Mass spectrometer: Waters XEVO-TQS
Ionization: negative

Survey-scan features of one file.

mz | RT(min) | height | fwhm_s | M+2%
339.365 | 19.10 | 6.9e6 | 198 | -
142.762 | 19.10 | 5.2e6 | 348 | -
256.206 | 19.10 | 4.9e6 | 261 | -
281.301 | 19.10 | 4.3e6 | 148 | -
150.765 | 19.10 | 4.1e6 | 200 | -
255.118 | 19.15 | 1.8e7 | 345 | -
282.710 | 19.15 | 1.1e7 | 253 | -
293.209 | 19.15 | 7.6e6 | 306 | -
282.646 | 19.15 | 5.8e6 | 282 | -
241.482 | 19.15 | 5.4e6 | 227 | -
220.996 | 19.15 | 5.0e6 | 266 | -
283.926 | 19.15 | 4.6e6 | 74 | -
283.990 | 19.15 | 4.3e6 | 227 | -
151.213 | 19.15 | 4.0e6 | 208 | -
255.246 | 19.19 | 1.8e7 | 258 | -
178.742 | 19.19 | 9.2e6 | 240 | -
274.708 | 19.19 | 5.6e6 | 163 | -
185.016 | 19.19 | 5.1e6 | 279 | -
115.168 | 19.19 | 4.7e6 | 69 | -
275.156 | 19.19 | 4.5e6 | 279 | -
267.410 | 19.24 | 6.3e6 | 134 | -
143.082 | 19.24 | 6.2e6 | 235 | -
255.886 | 19.24 | 6.1e6 | 90 | -
142.826 | 19.24 | 5.5e6 | 242 | -
256.334 | 19.24 | 5.3e6 | 319 | -
185.272 | 19.24 | 5.0e6 | 285 | -
268.754 | 19.24 | 4.1e6 | 190 | -
94.680 | 19.24 | 4.0e6 | 13 | -
283.094 | 19.28 | 1.6e7 | 308 | -
143.210 | 19.28 | 7.9e6 | 63 | -
280.789 | 19.28 | 4.6e6 | 235 | -
265.361 | 19.28 | 4.5e6 | 95 | -
242.122 | 19.28 | 4.4e6 | 277 | -
296.858 | 19.28 | 4.3e6 | 192 | -
241.802 | 19.28 | 4.2e6 | 55 | -
255.182 | 19.32 | 2.0e7 | 308 | -
171.188 | 19.32 | 8.3e6 | 240 | -
171.060 | 19.32 | 7.6e6 | 306 | -
227.206 | 19.32 | 5.7e6 | 319 | -
199.037 | 19.32 | 5.0e6 | 253 | -
140.713 | 19.32 | 3.9e6 | 40 | -
240.778 | 19.37 | 6.2e6 | 150 | -
150.957 | 19.37 | 5.1e6 | 266 | -
275.028 | 19.37 | 4.7e6 | 295 | -
256.270 | 19.37 | 4.7e6 | 155 | -
268.882 | 19.37 | 4.4e6 | 256 | -
168.627 | 19.37 | 4.1e6 | 90 | -
310.941 | 19.41 | 1.0e7 | 235 | -
178.870 | 19.41 | 1.0e7 | 266 | -
324.705 | 19.41 | 8.5e6 | 171 | -
170.868 | 19.41 | 8.1e6 | 145 | -
324.641 | 19.41 | 7.0e6 | 211 | -
284.246 | 19.41 | 6.7e6 | 13 | -
226.822 | 19.41 | 5.2e6 | 129 | -
150.829 | 19.41 | 4.9e6 | 161 | -
309.853 | 19.41 | 4.8e6 | 324 | -
221.188 | 19.41 | 4.3e6 | 134 | -
268.690 | 19.41 | 4.2e6 | 29 | -
212.993 | 19.41 | 4.1e6 | 97 | -
281.365 | 19.41 | 4.1e6 | 61 | -
143.338 | 19.41 | 3.9e6 | 121 | -
179.126 | 19.45 | 1.1e7 | 269 | -
178.998 | 19.45 | 1.1e7 | 321 | -
310.557 | 19.45 | 5.4e6 | 153 | -
256.014 | 19.45 | 5.4e6 | 303 | -
239.177 | 19.45 | 4.1e6 | 47 | -
94.872 | 19.45 | 4.0e6 | 69 | -
283.350 | 19.50 | 1.6e7 | 271 | -
311.390 | 19.50 | 6.9e6 | 298 | -
199.101 | 19.50 | 6.4e6 | 277 | -
281.109 | 19.50 | 5.8e6 | 229 | -
277.140 | 19.50 | 5.5e6 | 82 | -
171.380 | 19.50 | 5.1e6 | 245 | -
283.862 | 19.50 | 4.9e6 | 237 | -
156.591 | 19.50 | 4.6e6 | 169 | -
325.985 | 19.50 | 4.0e6 | 26 | -
198.717 | 19.50 | 3.9e6 | 40 | -
325.409 | 19.54 | 8.2e6 | 364 | -
170.996 | 19.54 | 7.4e6 | 266 | -
156.719 | 19.54 | 6.6e6 | 274 | -
199.229 | 19.54 | 5.8e6 | 279 | -
267.474 | 19.54 | 3.8e6 | 79 | -
241.290 | 19.59 | 7.9e6 | 119 | -
274.516 | 19.59 | 4.5e6 | 42 | -
268.818 | 19.59 | 4.3e6 | 300 | -
309.213 | 19.59 | 4.3e6 | 13 | -
151.149 | 19.59 | 4.2e6 | 55 | -
179.190 | 19.63 | 9.8e6 | 285 | -
157.231 | 19.63 | 8.9e6 | 282 | -
171.252 | 19.63 | 7.4e6 | 124 | -
179.318 | 19.63 | 7.2e6 | 279 | -
227.078 | 19.63 | 5.2e6 | 422 | -
310.173 | 19.63 | 5.1e6 | 387 | -
221.060 | 19.63 | 4.8e6 | 158 | -
256.078 | 19.63 | 4.4e6 | 87 | -
310.365 | 19.63 | 3.8e6 | 145 | -
156.975 | 19.67 | 8.8e6 | 245 | -
136.296 | 19.67 | 6.3e6 | 242 | -
275.220 | 19.67 | 4.6e6 | 179 | -
157.103 | 19.72 | 8.3e6 | 261 | -
